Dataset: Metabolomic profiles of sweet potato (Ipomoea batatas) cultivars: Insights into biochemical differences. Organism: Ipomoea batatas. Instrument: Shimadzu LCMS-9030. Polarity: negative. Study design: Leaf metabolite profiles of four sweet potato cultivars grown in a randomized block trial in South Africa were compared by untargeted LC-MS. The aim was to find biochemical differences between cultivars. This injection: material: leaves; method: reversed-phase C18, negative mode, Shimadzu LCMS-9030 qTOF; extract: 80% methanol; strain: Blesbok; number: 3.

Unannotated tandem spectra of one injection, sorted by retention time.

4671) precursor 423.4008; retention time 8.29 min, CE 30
{"mzs": [185.023, 255.233], "intensities": [17, 999]}

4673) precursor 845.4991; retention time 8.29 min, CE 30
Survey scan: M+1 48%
{"mzs": [185.023, 253.217, 255.234, 421.236, 421.857, 422.239, 423.251], "intensities": [328, 212, 833, 897, 43, 85, 999]}

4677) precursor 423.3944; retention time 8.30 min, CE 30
{"mzs": [110.985, 185.022, 255.233], "intensities": [10, 16, 999]}

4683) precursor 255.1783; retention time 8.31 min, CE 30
{"mzs": [157.285], "intensities": [999]}

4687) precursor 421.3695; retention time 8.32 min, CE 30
{"mzs": [110.985, 152.996, 167.012, 185.022, 185.096, 185.109, 253.217], "intensities": [425, 102, 150, 999, 12, 29, 91]}

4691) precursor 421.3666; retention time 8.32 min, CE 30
{"mzs": [110.985, 152.995, 167.011, 184.881, 184.897, 184.915, 185.022, 185.076, 185.093, 185.125, 185.234, 185.885, 186.009, 253.218], "intensities": [440, 125, 154, 13, 13, 12, 999, 12, 31, 13, 14, 16, 17, 115]}

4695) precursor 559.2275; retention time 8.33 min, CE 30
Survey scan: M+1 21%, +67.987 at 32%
{"mzs": [255.232, 423.252], "intensities": [999, 258]}

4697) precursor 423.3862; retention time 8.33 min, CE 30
{"mzs": [185.022, 255.233], "intensities": [18, 999]}

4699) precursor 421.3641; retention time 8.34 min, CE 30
{"mzs": [104.975, 110.950, 110.985, 152.996, 167.011, 185.022, 185.086, 185.106, 185.114, 253.217], "intensities": [18, 14, 446, 86, 160, 999, 12, 13, 19, 66]}

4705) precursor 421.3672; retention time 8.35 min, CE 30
{"mzs": [110.985, 152.995, 167.011, 184.882, 184.915, 185.022, 185.094, 185.105, 185.124, 185.214, 185.829, 185.886, 186.207, 253.218], "intensities": [425, 94, 128, 14, 12, 999, 13, 18, 17, 14, 20, 15, 12, 117]}

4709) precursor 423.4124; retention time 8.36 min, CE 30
{"mzs": [185.022, 255.233], "intensities": [15, 999]}

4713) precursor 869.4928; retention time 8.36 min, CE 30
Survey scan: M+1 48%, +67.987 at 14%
{"mzs": [255.233, 421.238, 423.252, 869.496], "intensities": [761, 31, 999, 518]}

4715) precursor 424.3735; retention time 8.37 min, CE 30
{"mzs": [185.022, 255.233, 256.236, 256.323], "intensities": [14, 251, 999, 16]}

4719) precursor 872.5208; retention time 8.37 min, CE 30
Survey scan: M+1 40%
{"mzs": [100.933, 130.944, 423.252, 424.254, 447.262], "intensities": [349, 999, 174, 96, 114]}

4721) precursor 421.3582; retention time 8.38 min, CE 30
{"mzs": [110.985, 152.995, 167.011, 184.881, 184.896, 184.915, 185.022, 185.095, 185.106, 185.198, 185.849, 185.926, 185.990, 253.218], "intensities": [523, 110, 179, 14, 11, 13, 999, 20, 23, 14, 19, 18, 25, 99]}

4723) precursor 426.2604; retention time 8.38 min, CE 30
{"mzs": [255.232, 256.235, 257.239, 258.242], "intensities": [256, 999, 557, 764]}

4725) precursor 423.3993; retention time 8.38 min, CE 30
{"mzs": [185.022, 255.233], "intensities": [17, 999]}

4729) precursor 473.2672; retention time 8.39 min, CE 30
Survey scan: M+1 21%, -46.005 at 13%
{"mzs": [305.249], "intensities": [999]}

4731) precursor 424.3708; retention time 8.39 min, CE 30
{"mzs": [185.022, 255.233, 256.237, 256.322], "intensities": [15, 275, 999, 18]}

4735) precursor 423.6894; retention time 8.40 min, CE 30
{"mzs": [110.985, 185.023, 255.233, 255.309, 255.318, 255.871, 256.237], "intensities": [15, 16, 999, 11, 10, 11, 198]}

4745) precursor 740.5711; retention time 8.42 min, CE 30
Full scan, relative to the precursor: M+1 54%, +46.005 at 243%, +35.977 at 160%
{"mzs": [560.504, 740.572], "intensities": [999, 966]}

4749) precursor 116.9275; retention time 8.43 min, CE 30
{"mzs": [100.925], "intensities": [999]}

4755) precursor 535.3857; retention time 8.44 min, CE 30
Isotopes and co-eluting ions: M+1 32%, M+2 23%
{"mzs": [255.233, 489.385], "intensities": [999, 910]}

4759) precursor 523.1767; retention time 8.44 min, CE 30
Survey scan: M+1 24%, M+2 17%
{"mzs": [150.977, 164.906, 178.884, 178.921, 193.907, 194.917, 206.916, 210.912, 249.934, 255.234, 266.937, 523.178], "intensities": [137, 418, 999, 502, 656, 659, 242, 325, 352, 254, 420, 578]}

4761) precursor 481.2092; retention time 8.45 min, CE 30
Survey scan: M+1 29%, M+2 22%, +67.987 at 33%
{"mzs": [152.997, 255.233], "intensities": [111, 999]}

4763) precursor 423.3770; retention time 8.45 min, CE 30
{"mzs": [185.022, 255.233], "intensities": [15, 999]}

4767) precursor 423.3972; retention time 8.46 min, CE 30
{"mzs": [185.022, 255.233], "intensities": [17, 999]}

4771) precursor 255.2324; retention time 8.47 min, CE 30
{"mzs": [140.803], "intensities": [999]}

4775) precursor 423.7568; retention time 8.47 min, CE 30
{"mzs": [110.984, 185.024, 255.233, 256.237, 256.907], "intensities": [26, 20, 568, 999, 10]}

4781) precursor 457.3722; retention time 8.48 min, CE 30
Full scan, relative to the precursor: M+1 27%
{"mzs": [313.258, 331.269, 367.309, 385.315, 457.375], "intensities": [166, 105, 64, 999, 302]}

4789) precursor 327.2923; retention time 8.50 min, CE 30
{"mzs": [281.285], "intensities": [999]}

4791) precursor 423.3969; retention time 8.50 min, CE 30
{"mzs": [110.985, 167.011, 185.022, 255.233], "intensities": [12, 14, 15, 999]}

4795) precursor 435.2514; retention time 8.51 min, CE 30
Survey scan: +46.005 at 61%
{"mzs": [185.023], "intensities": [999]}

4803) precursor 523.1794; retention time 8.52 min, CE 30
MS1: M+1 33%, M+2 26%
{"mzs": [164.904, 178.883, 193.908, 194.914, 255.236, 266.935, 523.177], "intensities": [841, 409, 999, 584, 540, 376, 717]}

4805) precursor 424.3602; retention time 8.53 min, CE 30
{"mzs": [110.985, 167.011, 185.022, 255.234, 256.237, 256.322], "intensities": [12, 32, 13, 286, 999, 15]}

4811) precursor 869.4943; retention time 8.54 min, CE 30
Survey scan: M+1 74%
{"mzs": [255.235, 423.252, 423.374, 869.497], "intensities": [306, 999, 59, 345]}

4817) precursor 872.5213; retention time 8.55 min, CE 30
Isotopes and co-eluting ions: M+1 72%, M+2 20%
{"mzs": [100.933, 130.944, 131.010], "intensities": [436, 999, 29]}

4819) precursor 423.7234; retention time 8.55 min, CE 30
{"mzs": [110.985, 167.011, 185.024, 255.233, 256.237], "intensities": [29, 31, 23, 999, 551]}

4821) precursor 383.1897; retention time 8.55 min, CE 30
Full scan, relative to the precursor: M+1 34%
{"mzs": [116.928], "intensities": [999]}

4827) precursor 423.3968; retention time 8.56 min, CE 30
{"mzs": [110.985, 167.011, 185.023, 255.233], "intensities": [18, 41, 19, 999]}

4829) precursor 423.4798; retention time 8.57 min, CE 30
{"mzs": [110.985, 167.011, 185.022, 255.233], "intensities": [18, 40, 19, 999]}

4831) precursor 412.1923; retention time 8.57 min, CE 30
{"mzs": [283.262, 304.684], "intensities": [999, 443]}

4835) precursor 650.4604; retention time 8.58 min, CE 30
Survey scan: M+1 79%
{"mzs": [283.263, 366.187, 650.462], "intensities": [261, 999, 901]}

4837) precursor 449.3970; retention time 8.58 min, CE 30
{"mzs": [185.022, 281.249, 281.351], "intensities": [16, 999, 29]}

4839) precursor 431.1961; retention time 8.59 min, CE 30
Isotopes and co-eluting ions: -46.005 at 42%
{"mzs": [102.934, 289.149, 337.173], "intensities": [999, 821, 679]}

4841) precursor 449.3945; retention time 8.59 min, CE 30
{"mzs": [185.023, 281.249], "intensities": [13, 999]}

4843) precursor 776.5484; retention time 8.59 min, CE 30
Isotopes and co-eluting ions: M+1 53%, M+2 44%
{"mzs": [578.518, 740.569, 776.549], "intensities": [183, 999, 422]}

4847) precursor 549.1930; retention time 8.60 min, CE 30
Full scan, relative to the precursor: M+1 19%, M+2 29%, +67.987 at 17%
{"mzs": [193.907, 549.198], "intensities": [816, 999]}

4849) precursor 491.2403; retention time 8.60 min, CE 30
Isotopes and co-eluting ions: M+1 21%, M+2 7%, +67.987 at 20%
{"mzs": [167.012, 255.233, 255.322, 256.235, 423.251], "intensities": [57, 999, 25, 12, 48]}

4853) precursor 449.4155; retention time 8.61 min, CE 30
{"mzs": [185.023, 281.249, 281.349], "intensities": [17, 999, 25]}

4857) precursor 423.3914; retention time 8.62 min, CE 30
{"mzs": [110.985, 167.011, 185.022, 255.233], "intensities": [26, 49, 13, 999]}

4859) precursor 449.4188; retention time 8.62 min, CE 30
{"mzs": [185.022, 281.249, 281.349], "intensities": [15, 999, 22]}

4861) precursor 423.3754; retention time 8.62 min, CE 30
{"mzs": [110.985, 167.011, 185.022, 255.233], "intensities": [17, 48, 11, 999]}

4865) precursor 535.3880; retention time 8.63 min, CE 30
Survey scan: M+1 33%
{"mzs": [255.230, 489.378], "intensities": [649, 999]}

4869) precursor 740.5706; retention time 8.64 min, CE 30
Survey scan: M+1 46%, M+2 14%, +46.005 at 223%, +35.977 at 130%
{"mzs": [560.510, 740.568], "intensities": [999, 980]}

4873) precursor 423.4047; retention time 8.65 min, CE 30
{"mzs": [110.985, 167.011, 185.023, 255.233, 255.320], "intensities": [23, 48, 14, 999, 16]}

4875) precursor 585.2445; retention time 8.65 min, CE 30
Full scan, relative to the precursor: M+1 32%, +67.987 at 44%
{"mzs": [281.249, 449.268], "intensities": [999, 315]}

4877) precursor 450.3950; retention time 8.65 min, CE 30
{"mzs": [281.249, 282.252, 282.346], "intensities": [226, 999, 33]}

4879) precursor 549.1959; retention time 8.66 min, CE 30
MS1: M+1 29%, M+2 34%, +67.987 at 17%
{"mzs": [178.883, 193.908, 194.915, 255.234, 549.192], "intensities": [409, 435, 500, 999, 759]}

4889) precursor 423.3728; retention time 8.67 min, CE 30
{"mzs": [110.985, 167.011, 185.022, 255.233, 255.319], "intensities": [24, 55, 19, 999, 15]}

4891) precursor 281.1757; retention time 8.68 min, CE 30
{"mzs": [119.309], "intensities": [999]}

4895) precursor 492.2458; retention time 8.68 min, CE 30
{"mzs": [237.259, 255.231, 256.238], "intensities": [50, 423, 999]}

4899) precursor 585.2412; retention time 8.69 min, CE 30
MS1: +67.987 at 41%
{"mzs": [280.974, 281.249, 449.270], "intensities": [56, 999, 462]}

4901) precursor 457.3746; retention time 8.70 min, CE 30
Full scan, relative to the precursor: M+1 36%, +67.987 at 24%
{"mzs": [313.257, 367.305, 385.316, 457.374], "intensities": [200, 102, 999, 519]}

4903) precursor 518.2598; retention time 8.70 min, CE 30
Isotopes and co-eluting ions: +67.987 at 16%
{"mzs": [281.249, 282.251, 407.301], "intensities": [349, 999, 28]}

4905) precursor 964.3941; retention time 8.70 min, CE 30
{"mzs": [563.662], "intensities": [999]}

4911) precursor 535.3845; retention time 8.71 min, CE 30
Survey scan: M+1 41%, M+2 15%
{"mzs": [424.222, 489.383], "intensities": [445, 999]}

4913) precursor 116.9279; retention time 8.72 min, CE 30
{"mzs": [100.925], "intensities": [999]}

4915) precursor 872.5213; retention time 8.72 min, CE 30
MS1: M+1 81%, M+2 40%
{"mzs": [100.933, 130.943], "intensities": [252, 999]}

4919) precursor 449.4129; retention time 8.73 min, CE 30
{"mzs": [185.022, 281.249, 281.353], "intensities": [20, 999, 30]}

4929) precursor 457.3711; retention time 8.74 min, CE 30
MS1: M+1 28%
{"mzs": [295.243, 313.260, 331.268, 367.308, 385.315, 457.371], "intensities": [89, 145, 144, 44, 999, 415]}

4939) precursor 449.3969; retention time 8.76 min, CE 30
{"mzs": [167.012, 185.022, 281.249], "intensities": [10, 14, 999]}

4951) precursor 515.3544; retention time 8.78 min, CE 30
{"mzs": [191.055, 279.234, 347.260, 353.247, 515.355], "intensities": [112, 114, 441, 72, 999]}

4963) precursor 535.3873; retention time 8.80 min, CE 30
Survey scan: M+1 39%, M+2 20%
{"mzs": [489.382], "intensities": [999]}

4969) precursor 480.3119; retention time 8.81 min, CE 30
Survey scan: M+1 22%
{"mzs": [152.995, 171.006, 261.556, 480.313], "intensities": [251, 434, 125, 999]}

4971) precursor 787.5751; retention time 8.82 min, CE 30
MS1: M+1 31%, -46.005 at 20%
{"mzs": [741.572], "intensities": [999]}

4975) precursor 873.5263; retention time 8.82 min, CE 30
{"mzs": [100.934, 130.944], "intensities": [481, 999]}

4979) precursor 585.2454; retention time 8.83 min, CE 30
{"mzs": [281.248], "intensities": [999]}

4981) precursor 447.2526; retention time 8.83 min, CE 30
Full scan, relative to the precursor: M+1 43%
{"mzs": [279.233], "intensities": [999]}

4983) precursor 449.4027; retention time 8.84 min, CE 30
{"mzs": [167.011, 185.022, 281.249, 281.352], "intensities": [29, 20, 999, 55]}

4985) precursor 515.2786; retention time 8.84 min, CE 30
{"mzs": [173.047, 191.057, 279.232, 347.260, 353.253], "intensities": [119, 171, 194, 999, 83]}

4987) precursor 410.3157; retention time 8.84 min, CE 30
{"mzs": [336.244, 410.315], "intensities": [81, 999]}

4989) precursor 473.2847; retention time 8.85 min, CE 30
{"mzs": [473.283], "intensities": [999]}

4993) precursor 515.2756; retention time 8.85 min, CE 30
{"mzs": [279.233, 344.898, 347.260], "intensities": [134, 72, 999]}

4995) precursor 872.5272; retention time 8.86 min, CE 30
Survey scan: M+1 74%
{"mzs": [100.934, 130.944], "intensities": [643, 999]}

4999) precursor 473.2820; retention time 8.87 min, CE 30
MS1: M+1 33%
{"mzs": [457.253, 473.284], "intensities": [28, 999]}

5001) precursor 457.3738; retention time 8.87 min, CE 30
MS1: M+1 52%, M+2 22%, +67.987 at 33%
{"mzs": [245.012, 313.255, 367.303, 385.316, 457.374], "intensities": [45, 285, 103, 999, 441]}

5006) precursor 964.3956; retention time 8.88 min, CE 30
{"mzs": [260.507], "intensities": [999]}

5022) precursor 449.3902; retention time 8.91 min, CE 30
{"mzs": [110.985, 167.011, 185.022, 281.249, 281.350], "intensities": [16, 54, 21, 999, 54]}

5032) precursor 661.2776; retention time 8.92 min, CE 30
{"mzs": [152.996, 171.005, 279.232, 433.237], "intensities": [731, 999, 470, 712]}

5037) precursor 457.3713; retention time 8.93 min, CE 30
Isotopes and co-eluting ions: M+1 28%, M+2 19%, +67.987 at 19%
{"mzs": [313.255, 367.307, 385.315, 457.371], "intensities": [170, 84, 999, 493]}
